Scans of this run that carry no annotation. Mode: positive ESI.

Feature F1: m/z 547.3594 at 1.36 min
104.107 14 | 105.111 6 | 124.999 5 | 184.073 100 | 185.076 41 | 186.077 35 | 187.080 8 | 354.280 4 | 385.273 29 | 508.283 13 | 526.292 84 | 527.331 4 | 529.337 40 | 545.607 5

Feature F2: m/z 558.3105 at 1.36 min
104.107 21 | 184.073 11 | 185.077 4 | 186.077 4 | 499.221 90 | 529.337 8 | 547.349 100

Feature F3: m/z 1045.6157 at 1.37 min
507.248 17 | 520.339 63 | 526.331 3 | 544.340 100 | 566.321 16 | 1045.626 75

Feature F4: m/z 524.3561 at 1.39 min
184.072 8 | 185.076 5 | 186.077 8 | 269.231 3 | 330.277 4 | 361.273 37 | 463.220 7 | 481.231 32 | 484.282 15 | 502.290 83 | 506.341 6 | 524.350 100

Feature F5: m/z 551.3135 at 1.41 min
104.107 14 | 125.000 11 | 184.073 100 | 337.203 4 | 343.195 5 | 473.197 6 | 479.186 7 | 492.277 5 | 497.197 3 | 502.328 11 | 526.327 39 | 544.339 42 | 551.313 33

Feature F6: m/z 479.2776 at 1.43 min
264.242 4 | 307.281 8 | 337.273 13 | 338.277 100 | 418.240 4 | 461.285 43

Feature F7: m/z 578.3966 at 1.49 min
184.073 33 | 313.273 3 | 459.247 9 | 502.326 5 | 518.319 42 | 520.338 100 | 570.353 29

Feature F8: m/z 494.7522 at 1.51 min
104.107 14 | 125.000 11 | 184.072 100 | 476.307 23 | 476.362 5

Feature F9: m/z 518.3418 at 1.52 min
104.107 4 | 146.981 16 | 313.273 25 | 459.248 100

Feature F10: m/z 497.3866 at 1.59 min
86.098 5 | 104.107 23 | 105.111 9 | 125.000 10 | 184.073 100 | 185.076 40 | 258.109 3 | 313.273 3 | 314.277 9 | 420.258 3 | 479.332 61 | 495.756 6

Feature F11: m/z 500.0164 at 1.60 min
125.000 13 | 184.073 100 | 185.076 34 | 314.277 10 | 479.332 17 | 497.342 23

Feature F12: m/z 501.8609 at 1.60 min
184.073 45 | 185.076 31 | 186.078 12 | 313.275 11 | 314.275 14 | 359.197 3 | 361.274 8 | 420.268 6 | 443.273 18 | 443.287 4 | 444.284 7 | 479.332 41 | 481.342 6 | 496.341 15 | 497.339 57 | 499.349 57 | 500.347 100

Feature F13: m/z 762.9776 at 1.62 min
104.107 10 | 478.327 6 | 496.333 4 | 515.313 5 | 528.318 3 | 534.291 6 | 577.369 100 | 762.980 80

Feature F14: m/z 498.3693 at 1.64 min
86.097 5 | 104.108 25 | 105.110 9 | 124.999 6 | 184.073 100 | 185.076 45 | 186.077 34 | 315.279 5 | 478.328 6 | 480.334 56 | 496.754 6

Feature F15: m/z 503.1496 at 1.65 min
104.107 5 | 362.275 4 | 442.272 4 | 443.271 10 | 444.274 27 | 481.339 17 | 484.356 3 | 496.339 4 | 499.346 100 | 500.345 4 | 501.346 28

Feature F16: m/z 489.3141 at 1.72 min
133.086 2 | 177.112 2 | 239.149 1 | 283.174 19 | 451.362 7 | 468.388 25 | 489.319 100

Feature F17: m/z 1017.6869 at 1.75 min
184.073 1 | 478.329 1 | 496.340 11 | 504.346 1 | 522.356 10 | 599.439 1 | 625.453 1 | 991.671 3 | 1014.413 1 | 1017.685 100

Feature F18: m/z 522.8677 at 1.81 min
86.098 5 | 104.108 20 | 125.000 8 | 184.073 100 | 185.076 9 | 339.290 5 | 504.345 29 | 505.348 14

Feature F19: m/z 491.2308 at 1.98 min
147.019 4 | 165.030 9 | 183.041 17 | 184.073 5 | 229.002 38 | 283.173 9 | 379.107 6 | 435.168 94 | 465.382 4 | 482.356 100 | 482.402 13 | 491.232 11

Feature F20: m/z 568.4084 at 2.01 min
184.072 12 | 473.262 11 | 492.343 5 | 510.354 100 | 532.335 7 | 568.405 10

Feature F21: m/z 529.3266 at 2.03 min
104.107 12 | 133.085 12 | 177.112 10 | 221.138 3 | 283.174 5 | 327.202 66 | 327.291 10 | 328.202 7 | 329.207 12 | 330.210 9 | 433.268 4 | 463.210 4 | 492.279 4 | 492.345 23 | 509.404 11 | 512.413 5 | 526.431 100 | 529.329 14

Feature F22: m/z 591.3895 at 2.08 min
59.063 9 | 125.000 8 | 184.073 100 | 327.290 12 | 433.270 4 | 492.346 27 | 510.354 78 | 532.281 8 | 591.382 55

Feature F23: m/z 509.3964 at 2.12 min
104.107 17 | 147.020 10 | 165.031 8 | 175.015 4 | 184.072 13 | 223.051 10 | 241.062 7 | 279.114 6 | 321.028 67 | 335.176 5 | 377.091 100 | 379.094 6 | 380.099 5 | 433.153 41 | 436.165 5 | 453.121 9 | 489.215 33 | 492.224 8

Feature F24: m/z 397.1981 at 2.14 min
57.075 4 | 81.069 4 | 113.061 4 | 117.068 4 | 119.086 100 | 133.060 10 | 135.084 8 | 161.093 6 | 171.115 5 | 196.135 7 | 197.124 3 | 207.101 5 | 299.272 6 | 314.215 17 | 317.292 4 | 335.296 31 | 352.321 95 | 380.335 5

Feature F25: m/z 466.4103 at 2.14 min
89.059 2 | 133.088 3 | 151.100 3 | 177.112 2 | 195.125 2 | 239.147 26 | 332.222 2 | 335.290 6 | 341.272 1 | 352.320 14 | 352.337 3 | 397.200 12 | 397.299 2 | 397.388 4 | 421.347 7 | 431.350 2 | 449.362 3 | 466.410 100

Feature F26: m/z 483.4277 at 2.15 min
89.060 12 | 133.086 24 | 134.090 6 | 177.112 13 | 178.115 4 | 195.122 3 | 239.150 4 | 283.175 100 | 284.179 59 | 465.377 17 | 466.381 31

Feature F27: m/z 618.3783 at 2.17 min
88.113 25 | 531.275 3 | 569.228 30 | 618.378 100

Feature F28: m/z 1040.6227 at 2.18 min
508.375 4 | 509.376 6 | 510.354 100 | 553.252 15 | 618.376 41 | 1040.620 19

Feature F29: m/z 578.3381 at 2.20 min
119.085 4 | 533.278 11 | 553.255 100 | 578.338 21

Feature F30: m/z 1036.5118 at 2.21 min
119.085 4 | 397.200 6 | 531.274 100 | 546.352 8 | 547.267 4 | 547.357 12 | 548.301 46 | 548.358 10 | 804.602 20 | 805.026 4 | 1036.508 44

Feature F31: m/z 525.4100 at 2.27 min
125.000 4 | 184.074 100 | 185.077 36 | 507.365 11

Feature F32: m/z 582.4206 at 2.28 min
184.073 40 | 263.128 3 | 489.284 6 | 506.361 3 | 524.372 100 | 531.273 20 | 548.310 3 | 548.360 14 | 582.426 8

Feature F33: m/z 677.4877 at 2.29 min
616.168 4 | 617.177 24 | 628.497 11 | 633.453 99 | 677.480 100

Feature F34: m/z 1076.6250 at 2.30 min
487.278 10 | 546.353 99 | 1069.715 100 | 1076.619 27

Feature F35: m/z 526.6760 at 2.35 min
86.097 3 | 104.108 18 | 105.111 7 | 124.999 5 | 184.073 100 | 185.076 42 | 186.077 28 | 343.311 4 | 508.366 52 | 524.696 6

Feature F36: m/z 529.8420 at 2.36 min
124.999 15 | 184.073 100 | 258.109 3 | 341.303 18 | 447.284 5 | 506.359 22 | 524.371 11

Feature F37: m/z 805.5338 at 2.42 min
104.106 5 | 184.072 1 | 506.359 3 | 507.359 1 | 513.807 1 | 514.308 1 | 524.369 1 | 525.373 1 | 543.344 6 | 543.845 4 | 544.350 1 | 562.319 1 | 686.314 1 | 802.447 1 | 802.940 1 | 805.528 100

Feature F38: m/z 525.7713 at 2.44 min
86.098 6 | 104.108 23 | 105.111 9 | 125.000 11 | 184.073 100 | 185.076 42 | 258.110 3 | 342.308 9 | 448.289 4 | 507.364 69 | 523.699 6

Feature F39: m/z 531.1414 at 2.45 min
125.000 13 | 184.073 100 | 185.076 31 | 342.309 11 | 448.289 4 | 472.308 3 | 507.362 24 | 525.373 29

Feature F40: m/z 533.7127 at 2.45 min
119.085 5 | 133.069 6 | 179.024 6 | 184.070 7 | 279.117 5 | 341.301 10 | 342.312 32 | 397.195 8 | 471.305 19 | 472.308 38 | 507.358 18 | 507.367 51 | 525.375 88 | 526.389 10 | 530.387 21 | 531.261 14 | 531.282 49 | 531.384 100

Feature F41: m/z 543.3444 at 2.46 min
104.106 24 | 133.085 3 | 177.113 3 | 184.072 3 | 240.098 4 | 327.201 30 | 341.304 9 | 447.218 3 | 459.216 2 | 477.229 7 | 503.245 4 | 506.292 9 | 506.360 40 | 507.362 3 | 513.807 6 | 523.423 8 | 540.445 75 | 543.344 100

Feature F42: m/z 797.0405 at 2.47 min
184.072 5 | 487.277 16 | 506.359 7 | 524.369 76 | 525.375 7 | 543.343 41 | 543.844 6 | 546.351 100 | 547.354 8 | 797.037 6

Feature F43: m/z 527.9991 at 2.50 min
104.106 10 | 105.111 6 | 125.000 5 | 177.112 6 | 184.072 61 | 185.076 31 | 186.077 43 | 187.080 12 | 283.175 54 | 471.302 5 | 472.313 4 | 479.389 18 | 496.338 23 | 496.420 100 | 509.365 25 | 510.369 20 | 524.367 8 | 525.372 11

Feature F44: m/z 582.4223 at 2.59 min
184.073 44 | 219.174 3 | 506.355 4 | 524.370 78 | 526.183 6 | 532.376 15 | 550.386 100 | 582.421 6

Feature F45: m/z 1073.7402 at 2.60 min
337.023 16 | 393.085 18 | 469.117 13 | 524.372 4 | 525.179 49 | 550.385 4 | 581.241 100 | 637.303 38 | 1073.749 71

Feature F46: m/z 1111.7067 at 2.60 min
524.372 4 | 546.354 100 | 550.388 4 | 581.244 3 | 1073.749 65 | 1111.704 22

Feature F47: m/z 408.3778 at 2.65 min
89.060 14 | 133.086 17 | 149.022 4 | 151.096 4 | 177.112 5 | 195.122 100 | 391.342 54

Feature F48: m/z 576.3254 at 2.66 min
119.085 18 | 133.064 5 | 263.127 11 | 307.118 3 | 397.201 10 | 411.179 6 | 531.273 100 | 548.363 3 | 576.331 16

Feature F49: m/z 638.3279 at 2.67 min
337.023 6 | 393.085 5 | 394.089 4 | 470.122 3 | 525.180 7 | 526.183 23 | 531.273 4 | 581.241 15 | 582.246 100 | 621.308 4

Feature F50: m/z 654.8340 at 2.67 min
337.024 9 | 393.086 8 | 469.116 5 | 525.179 23 | 526.182 11 | 581.241 74 | 582.245 42 | 637.302 90 | 638.306 100

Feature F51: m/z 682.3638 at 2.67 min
525.179 1 | 581.241 8 | 637.304 17 | 659.286 25 | 680.174 1 | 682.362 100

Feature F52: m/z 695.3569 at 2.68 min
59.063 12 | 393.088 1 | 525.179 4 | 581.241 13 | 637.303 21 | 659.285 2 | 682.361 35 | 695.357 100

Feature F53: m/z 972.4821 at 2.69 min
581.242 16 | 637.303 100 | 638.311 23 | 654.331 38 | 655.336 6 | 972.483 27

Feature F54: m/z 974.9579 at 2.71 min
581.242 12 | 637.305 100 | 638.308 22 | 639.310 9 | 640.313 5 | 654.330 19 | 655.334 5 | 659.287 66 | 660.289 9 | 974.961 50

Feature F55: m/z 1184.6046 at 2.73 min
397.200 5 | 531.274 100 | 548.300 8 | 637.304 13 | 654.331 5 | 974.959 3 | 1184.599 47

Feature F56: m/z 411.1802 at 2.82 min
133.063 6 | 135.117 6 | 191.180 3 | 247.240 23 | 265.252 46 | 283.265 9 | 339.290 100 | 357.297 52 | 374.325 5

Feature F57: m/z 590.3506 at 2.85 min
59.062 100 | 60.065 8 | 119.085 20 | 133.064 7 | 263.126 11 | 397.201 6 | 531.274 71 | 572.265 3 | 576.329 5

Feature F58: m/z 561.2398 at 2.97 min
104.106 1 | 105.111 1 | 355.318 2 | 379.276 1 | 501.293 20 | 501.344 1 | 502.284 2 | 502.300 5 | 517.246 1 | 543.271 1 | 559.443 1 | 561.238 100

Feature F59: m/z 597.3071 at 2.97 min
59.062 15 | 455.139 5 | 502.290 2 | 502.306 3 | 537.277 2 | 560.367 5 | 561.131 3 | 561.236 52 | 561.377 11 | 597.307 100

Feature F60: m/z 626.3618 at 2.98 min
88.113 22 | 184.074 7 | 429.370 3 | 433.365 2 | 506.290 2 | 539.255 1 | 562.309 4 | 566.343 2 | 597.308 6 | 605.424 2 | 622.336 17 | 622.407 39 | 622.459 2 | 622.485 1 | 624.357 1 | 626.360 100

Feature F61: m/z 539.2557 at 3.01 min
104.107 5 | 131.084 6 | 159.079 34 | 175.014 8 | 184.072 48 | 185.076 13 | 231.077 7 | 283.173 4 | 425.300 7 | 450.325 6 | 451.365 3 | 466.329 7 | 468.341 31 | 477.247 10 | 483.190 9 | 520.375 4 | 521.376 20 | 539.254 100

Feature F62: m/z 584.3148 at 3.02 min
159.079 26 | 175.014 5 | 184.073 7 | 231.075 4 | 483.190 18 | 521.375 6 | 539.254 100 | 539.388 86 | 584.311 73

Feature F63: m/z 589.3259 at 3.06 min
59.062 40 | 119.086 2 | 263.127 3 | 397.200 3 | 411.180 1 | 531.273 27 | 576.331 7 | 589.326 100

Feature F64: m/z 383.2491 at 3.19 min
323.225 14 | 341.237 100 | 359.247 66 | 367.283 81

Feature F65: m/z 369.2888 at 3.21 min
253.251 12 | 271.263 4 | 327.288 76 | 345.299 27 | 351.305 3 | 362.323 3 | 369.288 100

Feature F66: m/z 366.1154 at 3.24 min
97.064 8 | 101.059 25 | 125.030 9 | 139.007 59 | 217.144 37 | 223.116 100 | 325.182 30 | 349.230 31

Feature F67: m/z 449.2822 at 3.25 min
59.062 21 | 104.989 9 | 315.232 16 | 342.233 15 | 342.247 5 | 360.252 15 | 367.280 100 | 389.265 42 | 407.273 11 | 413.250 9 | 413.297 5 | 425.345 7 | 432.350 4 | 449.284 38

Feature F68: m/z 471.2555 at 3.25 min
165.032 3 | 315.224 6 | 342.250 12 | 360.254 6 | 367.281 58 | 389.265 25 | 407.273 9 | 411.323 4 | 413.264 13 | 429.248 3 | 449.172 4 | 449.185 2 | 449.284 20 | 449.335 9 | 449.353 2 | 471.255 100

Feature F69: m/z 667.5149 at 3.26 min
309.211 2 | 323.228 2 | 327.219 6 | 341.237 10 | 345.231 7 | 359.246 6 | 383.246 3 | 384.190 2 | 401.256 2 | 432.392 10 | 544.338 3 | 602.353 56 | 607.500 15 | 625.432 47 | 667.516 100

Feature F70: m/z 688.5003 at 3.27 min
177.089 5 | 327.219 8 | 327.239 6 | 341.238 16 | 345.230 14 | 359.247 11 | 383.247 3 | 401.252 4 | 503.302 4 | 602.355 32 | 607.494 13 | 625.432 24 | 625.483 3 | 667.342 3 | 667.432 6 | 667.519 100 | 688.506 42

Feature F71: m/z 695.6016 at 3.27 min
350.304 6 | 351.308 100 | 580.541 4 | 602.355 7 | 607.507 6 | 625.432 6 | 625.464 4 | 667.516 21 | 688.506 13 | 695.601 32

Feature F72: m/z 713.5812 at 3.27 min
350.301 7 | 351.308 100 | 367.283 29 | 368.286 43 | 369.289 26 | 625.441 6 | 653.542 5 | 667.506 7 | 688.497 6 | 695.349 5 | 695.371 4 | 695.498 8 | 695.597 25 | 713.582 13

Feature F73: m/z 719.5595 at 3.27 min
184.072 10 | 351.309 41 | 367.283 40 | 368.285 87 | 369.286 47 | 413.267 11 | 426.326 6 | 580.543 5 | 653.543 20 | 659.275 5 | 667.517 8 | 677.290 9 | 695.354 10 | 695.392 5 | 695.597 11 | 713.410 11 | 713.461 6 | 719.559 100

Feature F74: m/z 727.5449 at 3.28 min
327.222 8 | 341.236 5 | 345.230 5 | 359.249 4 | 367.283 3 | 383.253 6 | 443.268 24 | 607.499 13 | 667.519 100 | 719.346 5 | 719.560 20 | 727.543 11

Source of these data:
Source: Mus musculus
Sample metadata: time: 10 months; material: plasma; treatment: maternal control diet, no BPA
Study: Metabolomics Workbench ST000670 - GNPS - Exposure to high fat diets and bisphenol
